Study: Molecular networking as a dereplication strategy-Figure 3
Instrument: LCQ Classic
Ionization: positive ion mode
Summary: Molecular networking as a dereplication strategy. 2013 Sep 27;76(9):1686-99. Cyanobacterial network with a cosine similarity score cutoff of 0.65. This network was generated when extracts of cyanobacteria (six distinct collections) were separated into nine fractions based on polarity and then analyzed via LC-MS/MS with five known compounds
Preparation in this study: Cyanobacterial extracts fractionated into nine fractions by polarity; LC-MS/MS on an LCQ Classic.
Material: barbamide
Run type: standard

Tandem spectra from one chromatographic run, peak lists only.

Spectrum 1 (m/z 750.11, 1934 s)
**dominant, above 70% of base peak** 750.15
**minor, 10-30%** 709.04
**trace, below 10%** 733.59; 720.09; 715.22; 702.00; 692.24; 691.31; 687.10; 685.75; 681.55; 680.84; 662.42; 613.58; 547.74; 545.85; 544.79; 516.25; 511.58; 506.70; 439.70; 425.79; 420.36; 410.72; 390.47

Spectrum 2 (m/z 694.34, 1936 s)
**dominant, above 70% of base peak** 694.23; 595.01
**major, 30-70%** 596.10
**minor, 10-30%** 622.10; 578.02; 577.11; 482.09
**trace, below 10%** 678.99; 623.07; 483.15; 480.05

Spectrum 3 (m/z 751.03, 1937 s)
**dominant, above 70% of base peak** 751.19
**minor, 10-30%** 715.00; 690.58
**trace, below 10%** 732.66; 731.90; 705.14; 703.53; 624.39; 544.57; 543.91; 498.28; 482.72; 404.08

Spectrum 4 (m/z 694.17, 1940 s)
**dominant, above 70% of base peak** 694.24; 595.08
**major, 30-70%** 577.05
**minor, 10-30%** 482.00
**trace, below 10%** 622.09; 595.95; 483.14; 480.00

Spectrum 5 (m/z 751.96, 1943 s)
**dominant, above 70% of base peak** 751.83
**major, 30-70%** 716.01
**minor, 10-30%** 714.99; 678.90; 670.23; 534.17
**trace, below 10%** 683.41; 545.22

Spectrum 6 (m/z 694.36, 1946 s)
**dominant, above 70% of base peak** 694.17; 595.04
**major, 30-70%** 595.99
**minor, 10-30%** 577.95; 576.95; 482.02
**trace, below 10%** 622.14; 483.01

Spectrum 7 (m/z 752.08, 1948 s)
**dominant, above 70% of base peak** 751.93
**minor, 10-30%** 715.92; 714.99; 711.18
**trace, below 10%** 750.28; 725.45; 714.01; 663.07; 653.23; 651.96; 635.18; 631.05; 616.26; 615.62; 611.20; 608.02; 604.97; 591.88; 584.74; 540.09; 481.11; 426.17; 370.45

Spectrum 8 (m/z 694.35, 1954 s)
**dominant, above 70% of base peak** 694.24; 595.03
**major, 30-70%** 596.02; 482.04
**minor, 10-30%** 622.17; 577.23
**trace, below 10%** 675.84; 623.03; 578.17; 482.97; 480.01

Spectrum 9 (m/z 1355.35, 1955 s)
**dominant, above 70% of base peak** 749.88
**minor, 10-30%** 1355.66; 1353.71; 562.96; 543.48
**trace, below 10%** 1297.29; 1268.71; 1206.25; 1149.01; 1132.54; 1051.90; 757.71; 709.22; 647.20; 561.90; 465.91

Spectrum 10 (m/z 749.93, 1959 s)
**dominant, above 70% of base peak** 750.03
**minor, 10-30%** 713.15; 642.56; 478.15; 466.70; 261.91
**trace, below 10%** 747.66; 709.24; 681.65; 680.42; 428.54; 419.43

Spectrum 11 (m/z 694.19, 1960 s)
**dominant, above 70% of base peak** 694.30; 595.07
**major, 30-70%** 577.11; 481.96
**minor, 10-30%** 622.09; 595.89; 479.98
**trace, below 10%** 626.26; 594.41; 555.92; 482.91; 344.86

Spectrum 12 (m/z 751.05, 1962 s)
**dominant, above 70% of base peak** 750.93; 715.19
**major, 30-70%** 710.04
**minor, 10-30%** 749.40; 693.06; 688.12
**trace, below 10%** 734.76; 732.07; 632.90; 547.64; 515.58; 443.30; 375.94

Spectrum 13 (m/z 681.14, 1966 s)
**dominant, above 70% of base peak** 681.10; 380.78
**major, 30-70%** 512.87; 421.23; 365.36
**minor, 10-30%** 581.82; 553.10; 497.22; 456.84; 324.80; 308.95; 268.83
**trace, below 10%** 663.35; 644.84; 620.04; 609.21; 547.31; 515.26; 495.92; 478.10; 477.34; 419.85; 400.91; 400.11; 373.08; 364.25; 354.87; 344.89; 323.91; 309.58; 291.19

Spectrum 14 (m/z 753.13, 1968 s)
**dominant, above 70% of base peak** 753.07; 717.14
**trace, below 10%** 720.09; 714.94; 639.40; 626.74; 548.60; 524.80; 353.87; 262.86

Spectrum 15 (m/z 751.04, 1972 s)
**dominant, above 70% of base peak** 750.86
**minor, 10-30%** 690.39; 644.16
**trace, below 10%** 734.52; 715.11; 713.30; 708.79; 693.39; 684.95; 682.66; 664.94; 652.73; 624.85; 546.80; 545.78; 468.05; 259.07

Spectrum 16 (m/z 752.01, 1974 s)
**dominant, above 70% of base peak** 751.96
**minor, 10-30%** 734.20
**trace, below 10%** 749.86; 715.12; 711.25; 710.09; 694.25; 692.16; 652.48; 645.31; 631.37; 605.62; 582.58; 566.57; 540.21; 440.24; 345.11; 247.06

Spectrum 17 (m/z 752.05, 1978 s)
**dominant, above 70% of base peak** 752.01
**minor, 10-30%** 737.50
**trace, below 10%** 734.02; 720.26; 713.36; 688.02; 683.52; 675.93; 635.49; 613.02; 603.64; 586.61; 540.25; 518.96; 427.12; 425.40; 386.87; 363.39

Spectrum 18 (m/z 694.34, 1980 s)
**dominant, above 70% of base peak** 694.30; 595.03
**major, 30-70%** 577.10
**minor, 10-30%** 596.05; 481.98
**trace, below 10%** 657.82; 578.11; 483.10

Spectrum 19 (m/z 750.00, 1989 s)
**dominant, above 70% of base peak** 750.16
**minor, 10-30%** 709.22; 690.18; 661.79; 436.49
**trace, below 10%** 714.83; 664.98; 506.30; 316.66

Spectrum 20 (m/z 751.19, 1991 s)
**dominant, above 70% of base peak** 751.05
**minor, 10-30%** 749.47
**trace, below 10%** 732.26; 652.94; 634.85; 566.02; 540.09; 539.32; 491.72; 473.23; 311.01

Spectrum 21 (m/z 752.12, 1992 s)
**dominant, above 70% of base peak** 751.89
**minor, 10-30%** 653.31
**trace, below 10%** 749.88; 717.06; 711.19; 689.26; 671.49; 658.81; 645.00; 635.44; 631.33; 606.82; 603.15; 585.03; 541.25; 502.81; 485.13; 389.12; 294.76

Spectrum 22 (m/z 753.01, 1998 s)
**dominant, above 70% of base peak** 717.19
**major, 30-70%** 753.11
**trace, below 10%** 716.49; 699.08; 695.10; 616.62

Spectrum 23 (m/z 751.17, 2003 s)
**dominant, above 70% of base peak** 750.92
**minor, 10-30%** 713.27
**trace, below 10%** 733.33; 710.08; 643.36; 603.84; 509.10; 463.02; 440.00; 393.39; 345.03

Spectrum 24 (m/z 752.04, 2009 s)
**dominant, above 70% of base peak** 752.00
**minor, 10-30%** 717.11
**trace, below 10%** 705.77; 694.01; 691.23; 633.71; 585.07; 577.84; 566.26; 539.88; 530.01; 425.54; 424.75; 411.40; 399.70; 391.12; 331.07

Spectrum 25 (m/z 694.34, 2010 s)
**dominant, above 70% of base peak** 694.24; 595.09
**minor, 10-30%** 596.05; 578.18; 577.15; 481.96
**trace, below 10%** 622.16; 576.04

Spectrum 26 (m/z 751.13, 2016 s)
**dominant, above 70% of base peak** 750.89
**minor, 10-30%** 709.23
**trace, below 10%** 733.20; 714.16; 705.04; 692.11; 670.21; 643.28; 634.71; 585.78; 510.05; 487.31; 471.25; 412.15

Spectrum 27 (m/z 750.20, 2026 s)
**dominant, above 70% of base peak** 750.00
**trace, below 10%** 731.65; 708.85; 692.28; 672.18; 613.83; 545.99

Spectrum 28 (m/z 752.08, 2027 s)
**dominant, above 70% of base peak** 751.99
**trace, below 10%** 714.15; 711.06; 710.04; 707.12; 676.40; 667.27; 653.14; 631.29; 605.71; 579.33; 486.73; 481.83; 404.29; 350.31

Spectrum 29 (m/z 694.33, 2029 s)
**dominant, above 70% of base peak** 694.22; 595.09
**major, 30-70%** 595.99; 577.06
**minor, 10-30%** 482.00
**trace, below 10%** 621.94; 578.10; 483.20; 481.39; 480.23

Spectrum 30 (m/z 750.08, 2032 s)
**dominant, above 70% of base peak** 750.03
**trace, below 10%** 732.01; 709.42; 638.16; 582.23; 575.04; 510.48; 506.79; 357.67

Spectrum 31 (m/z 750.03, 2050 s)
**dominant, above 70% of base peak** 750.03
**minor, 10-30%** 543.65
**trace, below 10%** 707.59; 706.32; 566.65; 521.56; 380.33

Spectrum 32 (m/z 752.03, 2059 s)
**dominant, above 70% of base peak** 751.98
**major, 30-70%** 750.03
**trace, below 10%** 749.22; 734.29; 733.45; 711.27; 710.43; 709.63; 652.67; 597.36; 584.07; 551.49; 545.40; 481.82; 479.06; 432.72; 425.97

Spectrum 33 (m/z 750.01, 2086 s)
**dominant, above 70% of base peak** 750.11
**minor, 10-30%** 731.44; 704.45; 543.51
**trace, below 10%** 642.16; 555.19

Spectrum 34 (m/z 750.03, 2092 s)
**dominant, above 70% of base peak** 750.00
**minor, 10-30%** 707.60
**trace, below 10%** 708.97; 691.46; 690.44; 664.11; 623.63; 584.97; 578.48; 562.24; 550.95; 543.70; 482.38; 303.66

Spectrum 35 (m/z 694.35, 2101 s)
**dominant, above 70% of base peak** 694.33; 595.10
**major, 30-70%** 595.99; 577.16
**minor, 10-30%** 578.20; 482.03
**trace, below 10%** 622.19

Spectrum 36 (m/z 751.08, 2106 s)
**dominant, above 70% of base peak** 751.13
**minor, 10-30%** 749.21; 625.55; 511.59
**trace, below 10%** 705.41; 635.23; 618.19; 598.23; 482.96; 384.31

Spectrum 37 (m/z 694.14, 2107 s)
**dominant, above 70% of base peak** 595.02
**major, 30-70%** 694.24; 577.12
**minor, 10-30%** 622.27; 482.10
**trace, below 10%** 596.02; 479.92

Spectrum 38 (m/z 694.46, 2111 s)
**dominant, above 70% of base peak** 694.19
**major, 30-70%** 595.03
**minor, 10-30%** 596.06; 577.01; 482.12
**trace, below 10%** 676.30; 623.17; 622.13; 578.09; 494.58; 483.23; 480.00

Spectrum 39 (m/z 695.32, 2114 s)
**dominant, above 70% of base peak** 695.26; 596.10
**major, 30-70%** 578.08
**minor, 10-30%** 693.63; 597.11; 595.03; 576.94; 483.20; 344.63
**trace, below 10%** 579.27; 482.02; 381.92; 380.83

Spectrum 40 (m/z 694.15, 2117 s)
**dominant, above 70% of base peak** 595.03
**major, 30-70%** 694.31; 577.02
**minor, 10-30%** 622.12; 482.02
**trace, below 10%** 596.14
